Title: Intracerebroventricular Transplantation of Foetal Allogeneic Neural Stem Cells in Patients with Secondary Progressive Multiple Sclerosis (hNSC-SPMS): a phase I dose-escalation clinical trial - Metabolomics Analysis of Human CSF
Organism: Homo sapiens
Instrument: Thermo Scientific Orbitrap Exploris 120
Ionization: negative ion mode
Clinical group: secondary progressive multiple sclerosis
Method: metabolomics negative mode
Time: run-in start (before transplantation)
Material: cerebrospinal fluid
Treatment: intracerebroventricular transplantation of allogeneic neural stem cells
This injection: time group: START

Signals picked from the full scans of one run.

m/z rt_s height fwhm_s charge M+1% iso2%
375.2935 134 3.7e7 5 1 20 3
351.2028 134 1.5e7 5 1 11 7
365.2184 134 1.0e7 8 - - -
305.1974 134 8.3e6 8 1 12 7
373.0452 134 8.3e6 1 - - -
239.0233 134 6.9e6 1 1 4 10
519.3907 134 3.1e6 5 - - -
374.0440 134 1.8e6 1 - - -
533.4064 134 1.8e6 8 1 33 -
435.0820 134 1.7e6 1 - - -
257.1758 135 2.2e7 1 1 15 -
329.0735 135 2.3e6 1 - - -
91.0221 135 1.8e8 1 1 2 3
297.0471 135 1.2e8 1 1 4 13
298.0467 135 2.1e7 1 1 11 11
92.0216 135 8.9e6 1 1 7 -
74.9908 135 5.7e6 1 - - -
93.0013 135 2.8e6 1 - - -
313.0783 135 9.9e8 1 1 29 15
349.0551 135 2.6e7 1 - - -
316.0744 135 1.7e7 1 1 15 -
165.0409 135 1.2e7 1 1 4 8
351.0521 135 1.1e7 1 - - -
359.0839 135 1.1e7 1 - - -
315.0583 135 7.2e6 1 - - -
317.0722 135 6.6e6 1 - - -
350.0538 135 4.5e6 1 - - -
114.9341 135 2.4e6 2 - - -
352.0512 135 2.1e6 1 - - -
360.0827 135 2.0e6 1 - - -
365.2185 136 7.3e6 2 - - -
209.0127 136 5.1e6 1 - - -
375.0245 136 2.3e6 1 1 27 -
447.0640 136 2.1e6 1 - - -
501.0513 136 1.8e6 2 1 37 64
171.1391 136 3.4e7 1 1 10 -
375.2935 136 3.0e7 8 - - -
299.0265 136 1.5e7 1 1 3 11
501.4346 136 4.0e6 1 1 30 -
300.0257 136 2.5e6 1 - - -
561.2229 137 6.0e6 1 1 41 -
389.0764 137 1.2e8 1 1 25 17
435.0819 137 9.3e7 1 1 27 17
449.0976 137 6.2e7 1 1 28 16
425.0532 137 4.4e7 1 1 23 48
599.0604 137 7.4e6 1 1 45 32
452.0722 137 6.2e6 1 1 26 13
671.0998 137 6.1e6 1 - - -
521.0828 137 2.7e6 1 1 47 25
118.9269 137 2.6e6 2 - - -
429.0467 137 2.3e6 1 - - -
507.0125 137 1.6e6 1 - - -
419.0508 137 2.6e6 1 - - -
433.0664 137 2.2e6 1 - - -
223.0283 138 1.2e8 1 1 5 9
535.0985 138 3.3e7 3 1 41 24
224.0280 138 1.8e7 1 1 5 6
625.1487 138 8.2e6 3 1 52 33
241.0389 138 3.3e6 1 - - -
313.0785 138 1.2e8 1 1 2 13
359.0839 138 5.1e7 1 1 17 14
314.0775 138 2.1e7 1 1 11 8
349.0551 138 2.1e7 1 - - -
373.0995 138 2.1e7 1 1 17 14
351.0521 138 9.5e6 1 - - -
350.0540 138 3.6e6 1 - - -
628.1650 138 2.7e6 1 1 57 -
447.0641 138 1.7e6 1 - - -
352.0509 138 1.6e6 1 - - -
431.0327 138 2.1e6 3 1 30 23
599.0604 138 1.7e6 1 - - -
661.1254 139 4.9e6 2 1 57 62
373.0452 139 3.8e7 1 1 25 17
419.0507 139 1.0e7 1 1 23 17
409.0219 139 5.9e6 1 1 23 52
433.0664 139 4.2e6 1 1 23 -
371.0659 139 2.1e6 1 1 23 -
467.2866 139 1.7e6 17 - - -
453.2710 139 1.6e6 17 - - -
365.2647 140 3.2e6 6 1 19 -
112.9856 140 2.1e6 8 - - -
341.1740 140 2.3e6 6 - - -
373.0451 141 3.7e7 1 1 23 16
419.0507 141 1.8e7 1 1 27 17
433.0663 141 1.8e7 1 1 27 18
409.0219 141 8.9e6 1 1 25 48
743.1393 141 1.5e7 3 1 63 45
671.0999 141 4.7e6 3 1 49 40
779.1159 141 2.0e6 3 1 67 80
371.0659 141 1.7e6 2 - - -
185.1547 142 1.7e6 1 - - -
233.1547 142 2.8e6 1 1 19 -
447.0640 143 2.5e6 3 1 33 25
423.0739 143 1.1e8 1 1 26 51
149.0096 143 6.1e7 1 1 3 7
225.0620 143 1.4e7 1 1 6 6
150.0092 143 7.1e6 1 1 4 -
427.0674 143 6.9e6 1 1 18 -
299.0265 143 2.5e6 4 - - -
145.9631 143 2.0e6 8 - - -
